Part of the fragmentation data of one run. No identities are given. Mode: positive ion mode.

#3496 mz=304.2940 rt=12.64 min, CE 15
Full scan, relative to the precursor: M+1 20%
83.067 17
91.053 308
92.054 17
142.075 15
164.105 13
178.842 57
180.190 17
182.921 25
189.091 13
206.075 17
212.233 476
213.234 55
213.240 27
220.936 16
226.922 19
266.963 19
301.896 13
304.293 999

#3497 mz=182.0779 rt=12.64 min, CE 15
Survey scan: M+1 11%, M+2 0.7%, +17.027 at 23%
62.990 502
92.054 685
94.066 502
110.068 434
154.079 999
154.084 920
168.067 388

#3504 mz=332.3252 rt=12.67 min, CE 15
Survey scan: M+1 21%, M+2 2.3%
91.053 170
92.056 24
240.264 565
241.268 87
242.272 19
269.970 18
332.325 999

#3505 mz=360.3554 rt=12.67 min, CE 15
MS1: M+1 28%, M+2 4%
77.037 29
91.052 36
135.076 24
180.099 26
198.094 32
207.952 31
210.165 28
248.102 28
250.167 26
268.294 539
269.296 197
272.167 25
287.134 24
307.111 26
309.069 31
328.115 27
353.929 43
360.355 999

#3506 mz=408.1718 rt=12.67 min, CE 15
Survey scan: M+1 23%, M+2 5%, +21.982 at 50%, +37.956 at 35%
116.058 161
119.084 239
135.073 179
135.080 594
152.104 199
162.088 350
163.073 249
180.100 924
181.104 146
191.071 211
208.094 999
225.122 291
236.087 167
242.082 302
253.113 557
261.103 158
333.134 144
341.089 171

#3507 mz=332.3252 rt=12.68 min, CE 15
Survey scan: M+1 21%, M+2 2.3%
91.053 218
92.057 34
240.265 495
241.262 26
241.267 66
332.326 999

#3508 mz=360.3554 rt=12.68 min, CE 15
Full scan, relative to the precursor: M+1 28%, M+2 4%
91.053 226
92.059 35
118.072 20
121.029 28
155.051 20
178.083 35
212.090 24
213.055 29
223.104 48
228.929 27
268.289 161
268.296 293
269.301 111
270.303 40
272.052 31
298.099 21
300.099 19
360.356 999

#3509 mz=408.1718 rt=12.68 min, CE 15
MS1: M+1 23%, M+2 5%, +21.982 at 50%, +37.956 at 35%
95.083 134
135.078 189
152.104 142
162.088 160
163.076 153
180.100 999
183.115 146
198.017 139
208.088 155
208.094 322
214.048 135
225.118 204
235.102 134
253.113 964
255.099 278
295.073 144
309.143 199
310.102 185

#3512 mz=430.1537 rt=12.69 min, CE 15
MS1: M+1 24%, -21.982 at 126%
78.108 233
164.069 184
171.888 252
176.069 255
176.101 260
181.123 214
204.098 485
218.076 466
222.110 187
232.096 558
249.121 382
250.100 230
253.867 222
260.088 339
264.138 249
293.104 187
310.851 274
430.152 999

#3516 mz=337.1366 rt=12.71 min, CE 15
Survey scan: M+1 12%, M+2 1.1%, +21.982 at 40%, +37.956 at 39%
81.070 101
98.060 170
126.090 79
137.058 143
144.076 79
154.084 999
155.088 163
172.934 106
182.077 582
184.107 111
207.762 83
226.089 77
232.054 90
240.776 106
254.002 102
278.012 106
278.100 90
293.029 113

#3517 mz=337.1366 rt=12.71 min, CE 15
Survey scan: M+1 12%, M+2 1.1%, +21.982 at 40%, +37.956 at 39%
69.070 40
83.086 129
93.068 37
103.020 45
109.099 38
126.087 87
154.084 999
155.087 89
171.041 59
180.976 45
182.078 506
184.956 51
189.090 46
193.935 47
242.921 108
249.861 49
256.935 37
279.136 79

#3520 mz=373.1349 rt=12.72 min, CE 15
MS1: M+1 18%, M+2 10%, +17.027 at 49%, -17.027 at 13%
57.985 515
91.052 515
93.070 649
96.043 598
102.017 598
129.069 598
170.083 989
208.091 453
243.072 999
252.122 515
262.907 566
299.760 958
303.342 474
316.900 628
318.915 979
322.073 494
355.009 453
370.069 536

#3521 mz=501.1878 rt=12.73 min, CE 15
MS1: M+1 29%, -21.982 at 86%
116.015 72
128.048 61
150.106 67
160.086 65
164.102 68
170.090 61
183.173 80
223.114 105
242.819 97
245.108 71
267.840 72
287.109 67
331.128 63
347.106 63
348.141 107
429.686 184
484.210 64
501.188 999

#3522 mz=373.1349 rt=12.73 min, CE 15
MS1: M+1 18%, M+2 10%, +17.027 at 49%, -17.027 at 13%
113.070 367
127.039 337
135.078 515
153.101 473
156.868 368
161.096 431
174.090 589
182.887 536
208.094 999
213.087 358
219.110 452
231.042 347
234.961 442
253.114 904
300.103 620
309.299 368
331.194 662
340.112 757

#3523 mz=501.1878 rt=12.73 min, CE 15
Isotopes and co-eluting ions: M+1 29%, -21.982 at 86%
173.093 85
218.861 81
261.945 83
272.901 210
302.120 72
320.153 74
399.790 101
434.160 80
442.135 74
442.651 105
443.680 78
444.670 201
451.148 74
456.170 107
462.184 199
469.197 118
484.181 110
501.186 999

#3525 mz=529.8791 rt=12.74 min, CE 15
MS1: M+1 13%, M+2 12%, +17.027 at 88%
88.906 674
158.938 490
187.108 516
209.095 524
232.133 999
244.788 682
269.123 540
288.116 584
293.852 549
332.160 773
388.146 565
407.883 524
432.668 540
434.451 540
455.682 574
457.177 773
486.192 623
497.200 574

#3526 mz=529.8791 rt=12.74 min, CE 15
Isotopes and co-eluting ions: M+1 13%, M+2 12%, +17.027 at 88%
91.053 470
152.070 449
175.094 369
212.072 637
249.985 311
292.081 326
342.148 420
362.435 680
368.663 326
378.161 543
381.652 999
418.331 333
455.150 333
462.179 330
496.721 420
511.178 362
512.281 333
524.553 362

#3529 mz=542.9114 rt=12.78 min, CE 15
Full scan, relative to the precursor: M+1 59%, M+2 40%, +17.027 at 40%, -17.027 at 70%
69.083 939
76.950 559
103.081 549
154.082 871
177.100 559
185.051 549
207.988 649
225.126 589
265.964 709
312.029 629
339.083 571
374.135 809
376.824 999
416.424 669
476.162 559
487.422 669
511.209 709
527.881 559

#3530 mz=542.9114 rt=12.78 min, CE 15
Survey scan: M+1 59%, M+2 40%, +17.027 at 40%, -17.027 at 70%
127.951 618
152.074 762
177.053 605
233.026 539
310.179 749
311.866 526
332.743 552
335.256 671
340.109 578
378.106 907
428.169 683
437.065 855
445.115 644
467.175 973
473.185 999
486.502 539
514.723 578
529.878 789

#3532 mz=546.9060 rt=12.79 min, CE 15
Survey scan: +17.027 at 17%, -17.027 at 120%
232.132 587
276.156 552
283.094 657
288.119 645
296.938 526
301.766 579
310.267 657
347.143 648
361.653 596
372.156 561
388.162 771
414.884 579
457.192 622
458.177 570
459.084 999
461.665 614
472.166 701
496.202 990

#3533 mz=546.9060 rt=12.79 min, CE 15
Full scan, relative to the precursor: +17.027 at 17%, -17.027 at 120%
154.082 765
187.144 518
199.070 629
243.101 454
262.130 462
341.127 534
374.856 637
378.156 999
382.426 478
427.162 637
480.186 884
481.160 502
486.433 446
491.176 494
496.169 486
515.207 773
526.778 534
529.883 713

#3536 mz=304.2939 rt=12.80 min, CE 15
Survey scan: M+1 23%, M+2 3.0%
65.035 21
91.053 374
127.057 20
130.076 29
148.954 21
156.084 33
162.894 24
164.160 21
200.930 20
212.233 428
213.238 133
243.075 21
258.169 20
269.093 24
277.022 18
282.299 56
291.719 20
304.293 999

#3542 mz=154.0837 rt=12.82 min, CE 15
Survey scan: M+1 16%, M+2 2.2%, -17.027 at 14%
50.960 202
53.069 192
58.923 504
89.117 532
95.049 211
95.134 403
101.927 999
116.146 266
119.983 192
122.117 211
126.936 238
131.045 376
133.962 486
134.134 183
138.113 348
142.073 330
142.861 394
147.822 220

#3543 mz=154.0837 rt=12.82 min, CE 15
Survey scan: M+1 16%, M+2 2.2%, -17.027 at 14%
61.411 328
65.484 406
76.154 999
99.659 296
105.526 371
105.883 890
109.064 406

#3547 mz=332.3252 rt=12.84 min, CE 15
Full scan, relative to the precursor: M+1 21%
69.942 12
73.079 13
91.053 228
92.057 14
178.862 12
240.264 512
241.268 77
332.326 999

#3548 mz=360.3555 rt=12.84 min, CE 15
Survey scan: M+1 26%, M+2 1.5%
58.065 28
70.926 21
91.053 172
96.041 21
112.038 24
159.078 27
169.860 29
175.046 39
178.083 26
181.081 25
193.085 30
247.146 26
268.294 372
269.302 21
290.020 23
293.718 21
321.101 34
360.356 999

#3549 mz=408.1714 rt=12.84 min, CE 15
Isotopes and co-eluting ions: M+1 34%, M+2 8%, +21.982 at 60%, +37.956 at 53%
79.053 132
93.069 135
107.087 292
135.078 713
135.095 137
162.091 223
180.098 999
190.083 248
207.111 168
208.093 745
209.096 168
240.072 157
253.114 656
254.122 174
267.983 126
269.121 143
286.894 141
374.870 137

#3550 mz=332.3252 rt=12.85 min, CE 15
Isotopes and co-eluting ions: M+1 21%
91.053 257
92.058 35
240.265 621
241.268 97
332.325 999

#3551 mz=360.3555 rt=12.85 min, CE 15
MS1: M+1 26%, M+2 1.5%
91.054 270
137.114 25
150.090 27
151.093 20
168.045 30
181.083 21
201.119 29
246.109 50
268.296 363
269.293 63
269.321 21
288.061 24
298.104 20
302.282 25
305.137 19
328.191 25
328.260 39
360.355 999

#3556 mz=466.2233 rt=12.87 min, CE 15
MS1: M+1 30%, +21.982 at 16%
114.938 545
134.054 626
168.889 726
173.003 535
205.097 596
214.160 858
244.810 565
251.107 535
252.258 636
272.948 585
281.151 717
283.931 706
308.379 818
309.948 605
328.761 777
337.035 565
368.818 713
373.134 999

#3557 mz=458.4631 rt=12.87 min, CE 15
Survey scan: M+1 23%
156.091 154
212.222 208
212.234 315
213.236 263
216.100 180
217.083 324
245.078 306
279.075 173
279.128 145
307.119 149
341.139 154
366.396 267
366.405 537
366.411 236
406.141 265
421.013 142
430.802 135
458.463 999

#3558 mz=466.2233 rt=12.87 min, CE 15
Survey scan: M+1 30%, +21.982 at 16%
102.091 716
136.059 350
142.139 575
159.075 425
254.099 358
256.024 575
256.765 999
273.299 341
281.116 441
292.126 425
302.037 558
331.201 341
338.145 375
369.297 674
376.011 666
405.864 333
424.151 608
432.162 624

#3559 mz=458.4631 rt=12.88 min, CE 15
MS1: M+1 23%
96.079 150
120.011 189
132.009 311
139.048 168
145.101 153
170.093 168
173.027 154
189.089 414
212.234 999
253.054 161
262.096 161
288.095 168
336.115 243
366.402 947
367.027 179
367.405 332
389.108 164
458.466 641

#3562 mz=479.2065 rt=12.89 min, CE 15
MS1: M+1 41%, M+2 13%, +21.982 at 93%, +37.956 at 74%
137.095 299
152.071 284
175.076 259
182.078 352
189.084 260
191.104 288
206.115 558
234.106 245
251.136 571
262.101 398
279.115 309
279.128 424
289.111 267
296.749 401
307.121 999
353.848 277
405.990 433
428.141 281

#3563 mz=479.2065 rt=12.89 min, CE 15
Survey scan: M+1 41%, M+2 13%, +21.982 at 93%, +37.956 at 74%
143.086 250
147.079 210
189.089 272
206.114 268
216.096 248
217.089 259
234.106 242
234.110 523
235.108 239
251.132 376
262.105 480
265.116 236
279.132 267
307.124 999
416.678 215
419.952 250
423.811 245
431.663 210

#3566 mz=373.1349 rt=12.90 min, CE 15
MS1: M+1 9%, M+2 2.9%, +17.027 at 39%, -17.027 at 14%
73.977 999
90.927 999
114.088 408
117.988 540
150.090 622
212.065 632
213.254 907
244.808 601
268.926 764
270.078 560
271.030 520
291.112 642
301.266 428
320.281 500
329.345 489
330.942 469
352.933 449
357.151 408

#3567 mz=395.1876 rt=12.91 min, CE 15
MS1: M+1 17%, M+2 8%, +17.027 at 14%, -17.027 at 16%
137.057 325
138.052 350
175.074 387
186.073 425
194.077 687
208.036 475
212.890 999
229.286 425
257.109 425
261.051 400
261.079 425
275.210 400
296.908 350
306.145 687
317.033 362
334.169 375
353.926 462
363.052 362

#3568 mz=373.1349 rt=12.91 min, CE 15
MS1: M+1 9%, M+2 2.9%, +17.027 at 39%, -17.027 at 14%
119.084 435
120.078 756
128.025 999
135.079 653
147.068 628
164.091 448
164.100 410
189.090 448
212.231 500
234.091 628
267.072 423
282.280 666
285.901 512
291.033 577
324.084 410
328.155 551
336.089 461
356.185 410

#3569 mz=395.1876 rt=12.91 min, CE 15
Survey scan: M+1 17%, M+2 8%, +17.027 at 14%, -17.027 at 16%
143.081 762
147.114 458
155.114 430
169.062 513
182.920 583
189.034 527
193.099 805
194.878 999
222.933 624
225.116 805
244.864 472
264.108 902
305.137 569
333.927 694
357.137 500
358.127 749
359.119 999
379.148 597

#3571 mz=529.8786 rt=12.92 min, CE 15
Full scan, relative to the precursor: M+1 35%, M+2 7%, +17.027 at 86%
59.061 507
95.865 734
121.004 679
159.186 835
179.077 468
201.873 710
206.064 468
242.114 593
255.821 882
327.149 523
406.177 585
412.127 999
420.681 523
424.161 702
467.498 554
483.502 749
488.518 640
511.213 460

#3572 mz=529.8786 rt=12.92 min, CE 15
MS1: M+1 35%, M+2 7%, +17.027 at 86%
111.045 454
277.080 272
305.138 246
314.959 315
315.130 278
332.155 438
348.314 599
360.147 262
378.157 311
395.158 246
426.833 999
428.853 283
448.308 315
453.671 358
470.874 609
499.197 320
514.214 254
525.349 566

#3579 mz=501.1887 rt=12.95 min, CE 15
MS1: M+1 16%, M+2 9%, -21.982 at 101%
151.174 113
168.039 166
187.908 102
213.086 99
285.916 102
287.342 102
314.101 99
365.147 101
370.856 99
395.166 113
416.318 118
425.251 101
444.177 106
453.174 99
464.720 104
479.269 118
482.484 111
501.193 999

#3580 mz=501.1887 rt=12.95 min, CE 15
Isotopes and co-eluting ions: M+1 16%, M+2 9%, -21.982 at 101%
128.060 117
134.094 120
157.058 163
172.112 174
197.091 117
199.073 130
274.011 120
290.104 166
329.127 115
364.136 187
376.662 181
406.455 181
408.162 125
443.679 204
445.173 153
447.153 140
483.187 138
501.187 999

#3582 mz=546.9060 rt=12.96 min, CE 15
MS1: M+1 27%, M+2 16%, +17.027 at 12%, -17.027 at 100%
112.859 743
156.066 834
173.957 678
221.932 761
300.911 926
378.158 852
378.851 596
425.650 532
432.818 743
438.502 999
479.684 733
481.820 633
498.861 880
517.036 522
529.729 724
535.604 834
541.748 669
544.641 651

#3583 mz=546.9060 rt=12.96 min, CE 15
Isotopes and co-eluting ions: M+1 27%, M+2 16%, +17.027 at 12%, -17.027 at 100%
251.099 462
288.119 395
305.144 435
332.157 324
360.143 347
361.134 382
374.151 404
378.158 471
388.661 391
392.137 519
445.667 999
458.520 373
462.158 355
466.176 444
467.263 493
478.913 311
497.704 440
522.742 333

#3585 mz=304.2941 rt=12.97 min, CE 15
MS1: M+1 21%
58.065 55
65.038 25
91.053 304
92.054 49
111.093 19
128.022 21
150.039 18
167.067 27
179.088 26
212.233 457
213.238 154
214.240 26
216.852 28
232.795 24
249.107 26
252.114 19
252.973 26
304.295 999

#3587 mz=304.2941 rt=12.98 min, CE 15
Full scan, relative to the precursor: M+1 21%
58.065 15
91.054 258
92.055 53
206.115 19
212.234 638
213.239 58
215.955 15
221.279 26
224.200 13
285.193 15
289.229 16
304.295 999

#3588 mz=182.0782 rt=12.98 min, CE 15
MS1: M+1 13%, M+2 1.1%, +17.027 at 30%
89.012 530
91.056 510
93.057 999
100.076 367
103.123 591
106.063 364
123.842 530
154.086 285
165.068 489
168.048 306
182.080 326

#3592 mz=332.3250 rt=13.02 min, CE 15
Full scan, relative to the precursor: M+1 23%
58.065 18
91.053 188
234.825 11
240.264 499
241.266 110
332.324 999

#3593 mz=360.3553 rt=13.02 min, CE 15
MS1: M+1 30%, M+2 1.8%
91.054 90
135.078 37
137.075 19
158.946 26
178.085 33
181.027 22
230.859 19
235.046 19
241.940 20
268.289 93
268.295 321
269.300 61
282.762 26
321.374 22
325.979 22
346.183 45
347.079 24
360.356 999

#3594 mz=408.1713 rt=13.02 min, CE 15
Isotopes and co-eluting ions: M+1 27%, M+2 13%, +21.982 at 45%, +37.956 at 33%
93.067 272
107.082 182
121.064 224
135.079 524
136.081 175
152.104 171
162.087 117
163.070 192
180.100 999
208.091 350
208.098 235
217.083 119
236.084 171
253.116 406
255.906 119
310.103 204
314.070 123
371.438 143

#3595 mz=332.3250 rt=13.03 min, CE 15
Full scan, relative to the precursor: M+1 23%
91.053 253
92.056 28
240.264 472
241.267 87
242.274 16
332.325 999

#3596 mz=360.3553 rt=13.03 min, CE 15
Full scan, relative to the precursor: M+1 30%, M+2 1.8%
90.863 28
91.052 201
92.057 85
121.099 23
152.114 33
171.088 33
178.086 24
200.931 24
202.093 25
208.090 44
253.251 30
268.295 642
269.296 107
269.307 24
284.120 32
307.101 35
319.127 24
360.354 999

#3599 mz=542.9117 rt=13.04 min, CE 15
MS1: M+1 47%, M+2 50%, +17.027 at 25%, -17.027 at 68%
51.952 751
62.885 583
67.883 495
80.063 521
98.882 469
136.877 592
177.048 645
217.222 513
232.288 884
278.300 495
281.848 628
341.125 804
352.179 460
382.068 699
392.724 999
484.251 557
524.447 778
525.888 626

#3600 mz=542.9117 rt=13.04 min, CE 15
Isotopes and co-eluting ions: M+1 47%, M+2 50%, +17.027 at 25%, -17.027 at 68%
188.071 593
190.173 708
211.886 614
240.065 718
288.266 593
308.169 947
314.155 489
327.820 958
334.850 500
418.170 843
449.378 520
464.679 645
470.875 479
506.534 791
520.941 791
524.435 999
529.873 739
536.483 552

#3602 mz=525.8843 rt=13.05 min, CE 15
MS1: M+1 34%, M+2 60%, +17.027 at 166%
172.947 393
175.990 443
204.040 421
242.116 999
273.273 415
310.036 427
324.132 410
350.740 528
367.837 460
390.155 533
406.650 421
418.497 758
421.664 645
427.844 421
452.158 606
476.132 719
486.508 432
509.143 584

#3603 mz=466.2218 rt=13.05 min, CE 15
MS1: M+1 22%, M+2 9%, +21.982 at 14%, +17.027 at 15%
103.054 427
112.098 524
122.956 407
180.097 708
193.152 466
228.851 601
235.112 437
254.097 417
270.135 437
282.327 766
326.128 912
370.398 582
388.075 582
389.155 437
395.145 417
397.135 446
400.259 699
432.168 999

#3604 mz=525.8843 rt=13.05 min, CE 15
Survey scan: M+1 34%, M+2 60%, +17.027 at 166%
100.039 398
154.084 585
177.091 455
194.089 552
261.109 406
314.097 560
314.671 634
354.052 544
363.138 512
383.355 430
391.141 607
421.659 471
445.187 877
462.169 901
476.162 471
491.930 463
500.735 999
520.937 634

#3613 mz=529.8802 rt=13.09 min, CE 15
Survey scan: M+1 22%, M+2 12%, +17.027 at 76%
62.007 642
209.095 564
231.091 400
259.082 485
262.024 428
275.752 485
313.995 407
378.158 436
378.168 477
382.160 849
383.007 414
393.046 435
429.871 421
460.168 464
469.170 435
501.690 999
510.595 763
523.204 521

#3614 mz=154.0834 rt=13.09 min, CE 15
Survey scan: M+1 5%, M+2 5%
66.973 999
89.221 215
128.070 400
139.119 307

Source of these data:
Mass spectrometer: Waters SYNAPT G2-S
